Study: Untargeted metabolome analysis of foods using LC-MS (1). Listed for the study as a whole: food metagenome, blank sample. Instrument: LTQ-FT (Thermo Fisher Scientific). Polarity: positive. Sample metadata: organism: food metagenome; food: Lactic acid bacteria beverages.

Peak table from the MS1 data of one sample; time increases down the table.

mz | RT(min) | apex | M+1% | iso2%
448.227 | 7.96 | 3.1e4 | - | -
447.976 | 7.99 | 3.6e4 | 38 | -
434.913 | 7.99 | 1.8e4 | - | -
407.463 | 8.02 | 5.4e4 | 6 | -
367.451 | 8.02 | 2.1e4 | - | -
489.265 | 8.02 | 2.1e4 | - | -
596.965 | 8.02 | 1.7e4 | 77 | -
407.714 | 8.05 | 3.8e4 | - | -
542.948 | 8.05 | 2.2e4 | 77 | -
367.201 | 8.08 | 6.6e4 | - | -
434.913 | 8.08 | 2.6e4 | 50 | -
326.437 | 8.11 | 4.6e4 | - | -
488.931 | 8.11 | 3.8e4 | 52 | -
326.688 | 8.14 | 3.2e4 | - | -
407.965 | 8.14 | 1.6e4 | - | -
285.924 | 8.17 | 2.3e4 | - | -
326.437 | 8.27 | 3.3e4 | - | -
394.585 | 9.25 | 2.1e4 | - | -
273.954 | 9.25 | 1.5e4 | - | -
690.521 | 9.28 | 6.4e4 | - | -
789.163 | 9.28 | 4.7e4 | - | -
418.938 | 9.31 | 1.9e4 | - | -
213.017 | 9.34 | 7.3e4 | - | -
385.901 | 9.34 | 1.9e4 | - | -
398.425 | 9.37 | 6.5e4 | - | -
552.434 | 9.37 | 5.7e4 | - | -
520.394 | 9.37 | 2.8e4 | - | -
297.973 | 9.37 | 1.9e4 | - | -
406.415 | 9.43 | 7.0e4 | - | -
455.416 | 9.43 | 5.1e4 | 37 | -
394.601 | 9.43 | 4.6e4 | - | -
255.944 | 9.43 | 3.6e4 | - | -
353.960 | 9.43 | 3.2e4 | - | -
593.362 | 9.45 | 4.5e4 | 47 | -
1110.786 | 9.45 | 3.0e4 | - | -
192.061 | 9.45 | 1.6e4 | - | -
527.069 | 9.48 | 2.9e4 | - | -
300.963 | 9.48 | 1.8e4 | - | -
499.881 | 9.51 | 6.3e4 | 25 | -
502.194 | 9.51 | 5.4e4 | - | -
282.990 | 9.51 | 3.4e4 | - | -
424.926 | 9.51 | 3.0e4 | - | -
460.336 | 9.51 | 2.2e4 | - | -
630.837 | 9.51 | 2.2e4 | - | -
538.369 | 9.51 | 1.8e4 | - | -
333.446 | 9.51 | 1.7e4 | - | -
273.954 | 9.54 | 5.2e4 | - | -
385.901 | 9.54 | 4.2e4 | - | -
447.427 | 9.54 | 2.2e4 | - | -
463.906 | 9.56 | 6.3e4 | - | -
418.939 | 9.56 | 4.4e4 | - | -
502.219 | 9.56 | 3.1e4 | - | -
747.860 | 9.56 | 2.6e4 | - | -
301.949 | 9.56 | 2.5e4 | - | -
361.945 | 9.56 | 1.7e4 | - | -
333.447 | 9.59 | 5.0e4 | - | -
265.015 | 9.59 | 3.3e4 | - | -
593.863 | 9.59 | 2.9e4 | - | -
450.222 | 9.59 | 2.8e4 | - | -
560.173 | 9.59 | 2.3e4 | - | -
369.924 | 9.59 | 2.3e4 | - | -
341.433 | 9.59 | 1.8e4 | - | -
385.901 | 9.61 | 6.8e4 | - | -
502.207 | 9.61 | 5.6e4 | - | -
752.557 | 9.61 | 2.9e4 | - | -
512.406 | 9.61 | 2.1e4 | - | -
564.860 | 9.64 | 6.3e4 | - | -
273.954 | 9.64 | 5.5e4 | - | -
353.960 | 9.64 | 4.9e4 | - | -
255.944 | 9.64 | 4.8e4 | - | -
530.380 | 9.64 | 4.4e4 | - | -
1110.768 | 9.64 | 4.4e4 | - | -
214.021 | 9.64 | 2.3e4 | - | -
725.825 | 9.64 | 2.0e4 | - | -
920.693 | 9.66 | 6.4e4 | - | -
394.595 | 9.66 | 4.8e4 | - | -
650.352 | 9.66 | 4.2e4 | - | -
368.290 | 9.66 | 3.8e4 | - | -
483.904 | 9.66 | 2.1e4 | - | -
1104.829 | 9.69 | 7.2e4 | - | -
460.364 | 9.69 | 6.5e4 | - | -
502.213 | 9.69 | 6.2e4 | - | -
759.798 | 9.69 | 5.7e4 | - | -
649.507 | 9.69 | 5.0e4 | - | -
624.523 | 9.69 | 3.9e4 | - | -
471.894 | 9.69 | 3.5e4 | - | -
600.859 | 9.69 | 3.4e4 | - | -
282.990 | 9.72 | 6.1e4 | - | -
449.378 | 9.72 | 4.0e4 | - | -
615.441 | 9.72 | 2.8e4 | - | -
565.361 | 9.72 | 2.4e4 | - | -
519.585 | 9.74 | 5.3e4 | 73 | -
593.864 | 9.74 | 5.0e4 | - | -
695.318 | 9.74 | 3.9e4 | - | -
788.296 | 9.74 | 3.2e4 | - | -
536.872 | 9.74 | 2.9e4 | - | -
185.023 | 9.74 | 2.5e4 | - | -
489.201 | 9.74 | 2.5e4 | - | -
167.013 | 9.77 | 7.1e4 | - | -
483.072 | 9.77 | 7.0e4 | - | -
751.771 | 9.77 | 6.3e4 | - | -
273.954 | 9.77 | 6.2e4 | - | -
450.504 | 9.77 | 5.7e4 | - | -
507.870 | 9.77 | 5.1e4 | - | -
562.869 | 9.77 | 4.8e4 | - | -
749.419 | 9.77 | 4.7e4 | - | -
611.600 | 9.77 | 4.6e4 | - | -
750.986 | 9.77 | 3.8e4 | - | -
958.391 | 9.77 | 3.5e4 | - | -
1345.759 | 9.77 | 3.2e4 | - | -
368.295 | 9.77 | 2.6e4 | - | -
559.445 | 9.80 | 7.3e4 | - | -
394.609 | 9.80 | 7.3e4 | - | -
581.203 | 9.80 | 6.8e4 | - | -
479.846 | 9.80 | 6.7e4 | - | -
686.832 | 9.80 | 6.3e4 | - | -
1129.407 | 9.80 | 6.2e4 | - | -
524.209 | 9.80 | 5.6e4 | - | -
1110.790 | 9.80 | 5.1e4 | - | -
767.785 | 9.80 | 4.6e4 | - | -
265.015 | 9.80 | 4.5e4 | - | -
451.070 | 9.80 | 4.0e4 | - | -
427.430 | 9.80 | 3.5e4 | - | -
257.976 | 9.80 | 3.1e4 | - | -
580.837 | 9.80 | 2.3e4 | - | -
517.341 | 9.82 | 4.9e4 | - | -
565.610 | 9.82 | 4.7e4 | - | -
600.862 | 9.82 | 4.6e4 | - | -
730.153 | 9.82 | 4.5e4 | - | -
654.500 | 9.82 | 4.3e4 | - | -
745.532 | 9.82 | 4.2e4 | - | -
613.861 | 9.82 | 4.0e4 | - | -
957.114 | 9.82 | 3.7e4 | - | -
192.062 | 9.82 | 3.3e4 | - | -
697.485 | 9.85 | 6.9e4 | - | -
538.218 | 9.85 | 6.5e4 | - | -
637.827 | 9.85 | 6.5e4 | 57 | -
586.530 | 9.85 | 6.5e4 | - | -
418.939 | 9.85 | 5.6e4 | - | -
518.882 | 9.85 | 5.5e4 | - | -
963.529 | 9.85 | 4.5e4 | - | -
643.515 | 9.85 | 4.3e4 | - | -
644.181 | 9.85 | 3.7e4 | - | -
475.563 | 9.85 | 3.0e4 | - | -
483.918 | 9.85 | 2.8e4 | - | -
543.211 | 9.87 | 7.3e4 | - | -
560.755 | 9.87 | 7.1e4 | - | -
562.510 | 9.87 | 7.0e4 | - | -
1348.910 | 9.87 | 6.8e4 | - | -
410.950 | 9.87 | 6.6e4 | - | -
556.875 | 9.87 | 6.4e4 | 69 | -
257.977 | 9.87 | 6.2e4 | - | -
702.807 | 9.87 | 6.1e4 | - | -
481.776 | 9.87 | 5.6e4 | - | -
301.949 | 9.87 | 4.9e4 | - | -
670.703 | 9.87 | 4.8e4 | - | -
473.390 | 9.87 | 4.7e4 | - | -
649.174 | 9.87 | 4.4e4 | - | -
558.575 | 9.87 | 3.8e4 | - | -
521.394 | 9.87 | 3.7e4 | - | -
395.884 | 9.87 | 3.5e4 | - | -
561.631 | 9.90 | 6.5e4 | - | -
624.522 | 9.90 | 6.0e4 | - | -
516.227 | 9.90 | 5.6e4 | - | -
1118.856 | 9.90 | 5.3e4 | - | -
480.167 | 9.90 | 5.3e4 | - | -
842.105 | 9.90 | 4.8e4 | - | -
450.787 | 9.90 | 4.8e4 | - | -
559.881 | 9.90 | 4.8e4 | - | -
480.809 | 9.90 | 4.7e4 | - | -
736.146 | 9.90 | 4.3e4 | - | -
537.569 | 9.90 | 4.3e4 | - | -
517.590 | 9.90 | 4.1e4 | - | -
519.961 | 9.90 | 4.0e4 | - | -
752.560 | 9.90 | 3.9e4 | - | -
698.813 | 9.90 | 3.8e4 | - | -
775.773 | 9.90 | 3.5e4 | - | -
398.927 | 9.90 | 3.3e4 | - | -
197.040 | 9.90 | 2.8e4 | - | -
562.218 | 9.90 | 2.5e4 | - | -
520.715 | 9.93 | 7.3e4 | - | -
273.954 | 9.93 | 7.2e4 | - | -
1353.995 | 9.93 | 7.1e4 | - | -
480.488 | 9.93 | 7.1e4 | - | -
482.100 | 9.93 | 6.8e4 | - | -
659.491 | 9.93 | 6.6e4 | - | -
666.330 | 9.93 | 6.6e4 | - | -
658.341 | 9.93 | 6.6e4 | 63 | -
451.246 | 9.93 | 6.5e4 | - | -
519.586 | 9.93 | 6.5e4 | 64 | -
564.720 | 9.93 | 6.4e4 | - | -
489.239 | 9.93 | 5.6e4 | - | -
520.338 | 9.93 | 5.6e4 | - | -
581.538 | 9.93 | 5.6e4 | - | -
562.536 | 9.93 | 5.3e4 | 58 | -
960.952 | 9.93 | 5.2e4 | - | -
449.940 | 9.93 | 4.8e4 | - | -
520.966 | 9.93 | 4.7e4 | - | -
281.994 | 9.93 | 4.3e4 | - | -
448.257 | 9.93 | 4.2e4 | - | -
564.277 | 9.93 | 4.0e4 | - | -
516.721 | 9.93 | 3.8e4 | - | -
431.907 | 9.93 | 3.6e4 | - | -
465.401 | 9.93 | 3.4e4 | - | -
654.834 | 9.93 | 3.1e4 | - | -
265.015 | 9.93 | 3.0e4 | - | -
789.197 | 9.93 | 2.8e4 | - | -
692.160 | 9.95 | 7.2e4 | 78 | -
499.891 | 9.95 | 6.1e4 | - | -
491.907 | 9.95 | 5.9e4 | - | -
730.819 | 9.95 | 5.1e4 | 72 | -
385.902 | 9.95 | 5.0e4 | - | -
649.841 | 9.95 | 4.6e4 | - | -
630.839 | 9.95 | 3.3e4 | - | -
694.818 | 9.98 | 6.8e4 | - | -
390.437 | 9.98 | 6.6e4 | - | -
520.395 | 9.98 | 6.6e4 | - | -
841.119 | 9.98 | 6.3e4 | - | -
840.136 | 9.98 | 6.1e4 | - | -
637.830 | 9.98 | 5.3e4 | - | -
572.849 | 9.98 | 5.3e4 | - | -
463.907 | 9.98 | 5.2e4 | 66 | -
740.803 | 9.98 | 5.0e4 | - | -
650.353 | 9.98 | 4.8e4 | - | -
605.856 | 9.98 | 4.8e4 | 57 | -
600.195 | 9.98 | 4.6e4 | - | -
575.877 | 9.98 | 4.3e4 | - | -
619.198 | 9.98 | 4.3e4 | - | -
844.084 | 9.98 | 4.1e4 | - | -
471.896 | 9.98 | 3.9e4 | - | -
192.061 | 9.98 | 3.1e4 | - | -
426.921 | 9.98 | 2.0e4 | - | -
424.953 | 10.01 | 4.7e4 | - | -
297.974 | 10.01 | 4.5e4 | - | -
613.826 | 10.01 | 4.1e4 | - | -
788.295 | 10.01 | 2.8e4 | - | -
502.187 | 10.10 | 1.5e4 | - | -
690.501 | 10.13 | 3.7e4 | - | -
394.578 | 10.13 | 2.6e4 | - | -
460.340 | 10.13 | 1.5e4 | - | -
255.086 | 10.15 | 1.4e4 | - | -
236.113 | 10.21 | 1.5e4 | 22 | -
457.202 | 10.24 | 2.2e4 | 27 | -
309.165 | 10.27 | 4.2e4 | 14 | -
628.266 | 10.37 | 3.3e4 | 26 | -
314.637 | 10.37 | 2.7e4 | - | -
666.244 | 10.41 | 5.5e4 | 26 | -
1082.327 | 10.41 | 3.8e4 | 85 | -
1163.353 | 10.41 | 2.2e4 | 90 | -
1063.354 | 10.41 | 2.1e4 | 105 | -
1001.303 | 10.45 | 3.5e4 | 88 | -
319.161 | 10.45 | 1.6e4 | - | -
499.224 | 10.45 | 1.5e4 | - | -
920.276 | 10.48 | 2.6e4 | 78 | -
1074.344 | 10.48 | 1.5e4 | 98 | -
504.192 | 10.51 | 4.5e4 | 19 | -
1004.312 | 10.51 | 3.4e4 | 99 | -
923.285 | 10.51 | 3.0e4 | 84 | -
1085.338 | 10.51 | 2.9e4 | 76 | -
342.139 | 10.51 | 2.5e4 | 16 | -
1093.325 | 10.54 | 2.5e4 | 41 | -
1012.299 | 10.54 | 2.4e4 | 95 | -
931.272 | 10.54 | 1.8e4 | 45 | -
1093.827 | 10.54 | 1.5e4 | 67 | -
310.912 | 10.60 | 2.3e4 | - | -
650.850 | 10.60 | 1.7e4 | - | -
718.836 | 10.63 | 1.5e4 | - | -
886.761 | 10.66 | 2.9e4 | - | -
378.900 | 10.66 | 2.7e4 | - | -
514.875 | 10.66 | 2.7e4 | - | -
734.811 | 10.66 | 2.4e4 | - | -
380.095 | 10.66 | 2.1e4 | - | -
802.799 | 10.66 | 1.9e4 | - | -
870.787 | 10.66 | 1.7e4 | - | -
530.849 | 10.69 | 6.1e4 | - | -
462.862 | 10.69 | 5.2e4 | - | -
598.837 | 10.69 | 4.7e4 | - | -
970.723 | 10.69 | 2.8e4 | - | -
446.888 | 10.69 | 2.6e4 | - | -
582.863 | 10.69 | 2.3e4 | - | -
954.749 | 10.69 | 1.9e4 | - | -
616.809 | 10.69 | 1.6e4 | - | -
1122.672 | 10.69 | 1.6e4 | - | -
799.706 | 10.69 | 1.5e4 | - | -
682.798 | 10.72 | 6.6e4 | - | -
850.721 | 10.72 | 6.3e4 | 20 | 34
394.874 | 10.72 | 6.1e4 | - | -
342.860 | 10.72 | 5.8e4 | - | -
834.747 | 10.72 | 5.5e4 | 20 | 31
750.785 | 10.72 | 5.2e4 | - | -
918.709 | 10.72 | 5.0e4 | 18 | 40
986.697 | 10.72 | 4.3e4 | - | -
902.735 | 10.72 | 4.1e4 | 29 | 30
666.824 | 10.72 | 3.8e4 | - | -
818.773 | 10.72 | 3.6e4 | - | -
242.925 | 10.72 | 3.1e4 | - | -
1086.633 | 10.72 | 3.0e4 | - | -
1054.685 | 10.72 | 2.8e4 | - | -
632.783 | 10.72 | 2.6e4 | - | -
1138.646 | 10.72 | 2.0e4 | - | -
613.815 | 10.72 | 1.7e4 | - | -
1038.711 | 10.72 | 1.7e4 | - | -
1072.657 | 10.72 | 1.6e4 | - | -
909.675 | 10.72 | 1.6e4 | - | -
480.834 | 10.72 | 1.6e4 | - | -
816.726 | 10.72 | 1.5e4 | - | -
866.695 | 10.74 | 7.0e4 | 23 | 42
730.719 | 10.74 | 5.7e4 | - | -
310.913 | 10.74 | 4.3e4 | - | -
1018.645 | 10.74 | 3.9e4 | 52 | 58
1070.659 | 10.74 | 3.1e4 | - | -
358.834 | 10.74 | 2.7e4 | - | -
1499.480 | 10.74 | 2.6e4 | - | -
748.739 | 10.74 | 2.3e4 | 59 | -
1170.593 | 10.74 | 2.0e4 | - | -
988.694 | 10.74 | 2.0e4 | - | -
706.759 | 10.74 | 1.6e4 | - | -
681.750 | 10.74 | 1.5e4 | - | -
790.720 | 10.74 | 1.5e4 | - | -
326.887 | 10.77 | 6.0e4 | - | -
934.682 | 10.77 | 5.5e4 | 28 | 43
1002.671 | 10.77 | 5.1e4 | 31 | 35
1102.606 | 10.77 | 2.5e4 | 40 | 54
952.655 | 10.77 | 2.4e4 | - | -
1154.619 | 10.77 | 2.0e4 | - | -
242.924 | 10.77 | 1.8e4 | - | -
1088.629 | 10.77 | 1.7e4 | - | -
756.727 | 10.77 | 1.7e4 | - | -
976.117 | 10.77 | 1.6e4 | - | -
672.765 | 10.77 | 1.5e4 | - | -
824.714 | 10.77 | 1.5e4 | 69 | -
833.698 | 10.77 | 1.5e4 | - | -
410.848 | 10.79 | 7.3e4 | - | -
394.594 | 10.79 | 3.2e4 | - | -
1405.409 | 10.79 | 3.0e4 | 44 | -
424.948 | 10.79 | 2.9e4 | - | -
502.208 | 10.79 | 2.1e4 | - | -
1489.373 | 10.79 | 2.0e4 | - | -
548.821 | 10.79 | 1.8e4 | - | -
1035.072 | 10.79 | 1.5e4 | - | -
342.861 | 10.82 | 7.3e4 | - | -
613.781 | 10.82 | 4.3e4 | - | -
800.706 | 10.82 | 3.1e4 | - | -
916.116 | 10.82 | 2.2e4 | - | -
1026.084 | 10.82 | 2.0e4 | 75 | -
258.898 | 10.82 | 2.0e4 | - | -
1315.440 | 10.82 | 2.0e4 | - | -
992.092 | 10.82 | 1.8e4 | 78 | -
950.110 | 10.82 | 1.8e4 | 90 | -
908.129 | 10.82 | 1.7e4 | 90 | -
1186.566 | 10.82 | 1.6e4 | - | -
798.708 | 10.85 | 6.7e4 | - | -
950.656 | 10.85 | 4.7e4 | - | -
1421.386 | 10.85 | 4.0e4 | 52 | 34
1034.618 | 10.85 | 3.5e4 | - | -
564.795 | 10.85 | 3.4e4 | - | -
716.744 | 10.85 | 3.2e4 | - | -
958.096 | 10.85 | 2.1e4 | 62 | -
979.053 | 10.85 | 1.8e4 | - | -
984.105 | 10.85 | 1.7e4 | - | -
1068.068 | 10.85 | 1.6e4 | 140 | -
807.692 | 10.85 | 1.5e4 | - | -
258.899 | 10.88 | 6.9e4 | - | -
1243.359 | 10.88 | 5.6e4 | 49 | -
732.718 | 10.88 | 3.5e4 | - | -
1355.402 | 10.88 | 2.9e4 | - | -
290.847 | 10.88 | 2.4e4 | - | -
987.038 | 10.88 | 2.2e4 | 78 | -
942.121 | 10.88 | 2.0e4 | - | -
731.719 | 10.88 | 2.0e4 | - | -
412.846 | 10.88 | 1.9e4 | - | -
1437.360 | 10.88 | 1.7e4 | - | -
945.058 | 10.88 | 1.7e4 | - | -
924.103 | 10.88 | 1.7e4 | - | -
715.744 | 10.88 | 1.7e4 | - | -
966.083 | 10.88 | 1.6e4 | 60 | -
1034.071 | 10.88 | 1.6e4 | 77 | -
1050.044 | 10.88 | 1.5e4 | - | -
539.597 | 10.88 | 1.4e4 | - | -
690.524 | 10.90 | 6.4e4 | - | -
502.202 | 10.90 | 2.9e4 | - | -
1000.079 | 10.90 | 2.7e4 | 58 | -
1153.390 | 10.90 | 2.2e4 | - | -
765.712 | 10.90 | 1.8e4 | - | -
1112.978 | 10.90 | 1.8e4 | - | -
1029.018 | 10.90 | 1.7e4 | 98 | -
670.708 | 10.90 | 1.6e4 | - | -
539.589 | 10.90 | 1.5e4 | - | -
764.663 | 10.90 | 1.5e4 | - | -
478.836 | 10.93 | 4.9e4 | - | -
884.666 | 10.93 | 3.7e4 | - | -
995.025 | 10.93 | 3.4e4 | 58 | -
961.031 | 10.93 | 3.3e4 | 60 | -
1427.258 | 10.93 | 2.8e4 | 75 | 51
919.051 | 10.93 | 2.6e4 | 73 | -
1175.303 | 10.93 | 2.5e4 | - | -
885.056 | 10.93 | 2.2e4 | - | -
877.069 | 10.93 | 2.1e4 | 67 | -
953.046 | 10.93 | 2.0e4 | 97 | -
844.081 | 10.93 | 2.0e4 | - | -
